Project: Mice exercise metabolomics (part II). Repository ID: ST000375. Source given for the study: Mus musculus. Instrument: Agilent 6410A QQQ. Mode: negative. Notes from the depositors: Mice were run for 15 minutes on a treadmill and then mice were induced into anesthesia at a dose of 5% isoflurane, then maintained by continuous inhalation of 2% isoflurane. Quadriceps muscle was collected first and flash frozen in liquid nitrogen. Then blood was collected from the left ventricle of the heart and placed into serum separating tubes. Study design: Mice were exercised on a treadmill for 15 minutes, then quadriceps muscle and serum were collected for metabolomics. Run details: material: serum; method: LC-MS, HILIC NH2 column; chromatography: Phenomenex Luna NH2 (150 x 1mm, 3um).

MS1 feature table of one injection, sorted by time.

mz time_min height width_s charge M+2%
487.294 29.69 8.9e2 10 - -
311.921 29.69 8.5e2 6 - -
263.067 29.71 1.5e3 6 - -
173.968 29.71 1.3e3 6 - -
329.104 29.71 1.1e3 9 - -
214.926 29.71 1.0e3 6 - -
194.916 29.72 2.9e3 6 - -
193.066 29.72 2.6e3 5 - -
265.160 29.72 1.7e3 5 - -
136.947 29.72 1.4e3 5 - -
197.820 29.72 1.2e3 5 - -
314.917 29.72 9.1e2 6 - -
257.935 29.72 8.4e2 11 - -
234.934 29.74 2.1e3 5 - -
255.833 29.74 1.2e3 6 - -
334.161 29.77 8.3e2 5 - -
219.849 29.81 9.0e2 14 - -
225.081 29.81 8.6e2 11 - -
194.909 29.82 2.5e3 6 - -
143.112 29.82 2.2e3 80 - -
197.811 29.82 1.7e3 18 - -
173.962 29.82 1.3e3 45 - -
234.008 29.82 1.0e3 25 - -
196.908 29.82 9.8e2 29 - -
253.022 29.82 9.3e2 15 - -
280.986 29.82 8.2e2 5 - -
115.081 29.84 2.0e3 80 - -
271.086 29.84 9.3e2 7 - -
314.907 29.84 9.3e2 6 - -
162.842 29.84 9.0e2 5 - -
248.046 29.86 2.0e3 9 - -
257.823 29.86 1.0e3 7 - -
195.037 29.86 8.9e2 19 - -
241.221 29.87 9.4e2 13 - -
262.070 29.87 8.5e2 42 - -
174.061 29.87 8.2e2 6 - -
209.938 29.89 2.0e3 7 - -
265.151 29.89 1.8e3 20 - -
326.035 29.89 1.3e3 11 - -
136.896 29.89 9.6e2 25 - -
380.978 29.89 9.1e2 18 - -
341.035 29.89 8.5e2 10 - -
227.206 29.91 1.7e3 76 - -
194.911 29.92 2.7e3 75 - -
284.274 29.92 9.6e2 6 - -
487.287 29.92 8.3e2 16 - -
174.960 29.94 1.4e3 41 - -
214.918 29.94 1.1e3 16 - -
311.913 29.94 9.0e2 26 - -
257.929 29.94 8.6e2 16 - -
235.185 29.96 1.3e3 14 - -
230.992 29.96 9.5e2 25 - -
330.926 29.97 1.9e3 24 - -
330.922 29.99 1.7e3 18 - -
198.956 29.99 8.2e2 11 - -
329.097 30.01 1.1e3 18 - -
326.032 30.01 1.0e3 4 - -
129.095 30.02 9.7e2 28 - -
290.909 30.02 8.9e2 16 - -
330.085 30.02 8.8e2 20 - -
171.143 30.04 2.2e3 6 - -
253.023 30.04 9.4e2 11 - -
250.045 30.04 8.3e2 37 - -
263.060 30.06 1.4e3 16 - -
209.073 30.09 1.5e3 35 - -
327.023 30.09 1.0e3 40 - -
332.921 30.11 9.1e2 71 - -
136.941 30.14 1.8e3 90 - -
177.046 30.14 1.6e3 26 - -
257.825 30.14 1.1e3 21 - -
162.845 30.14 8.5e2 19 - -
256.241 30.16 1.6e3 63 - -
494.973 30.16 8.7e2 83 - -
235.186 30.17 1.1e3 11 - -
287.917 30.19 1.9e3 56 - -
272.887 30.19 1.6e3 165 - -
271.090 30.19 1.1e3 26 - -
265.153 30.22 1.8e3 36 - -
364.894 30.22 1.3e3 106 - -
233.929 30.24 2.4e3 109 - -
310.907 30.24 9.4e2 49 - -
289.913 30.24 8.1e2 38 - -
134.899 30.26 2.3e3 80 - -
195.816 30.26 1.7e3 56 - -
275.110 30.26 8.6e2 21 - -
174.064 30.27 1.1e3 37 - -
177.046 30.29 1.5e3 35 - -
121.037 30.29 9.5e2 6 - -
257.930 30.29 8.7e2 38 - -
311.918 30.29 8.3e2 27 - -
195.040 30.31 1.0e3 13 - -
280.990 30.31 8.6e2 35 - -
326.033 30.32 1.1e3 33 - -
341.041 30.32 8.5e2 23 - -
417.077 30.34 2.2e3 203 - -
272.891 30.34 1.4e3 10 - -
444.980 30.34 8.0e2 27 - -
199.810 30.37 1.0e3 48 - -
250.989 30.37 9.6e2 14 - -
211.068 30.37 9.5e2 67 - -
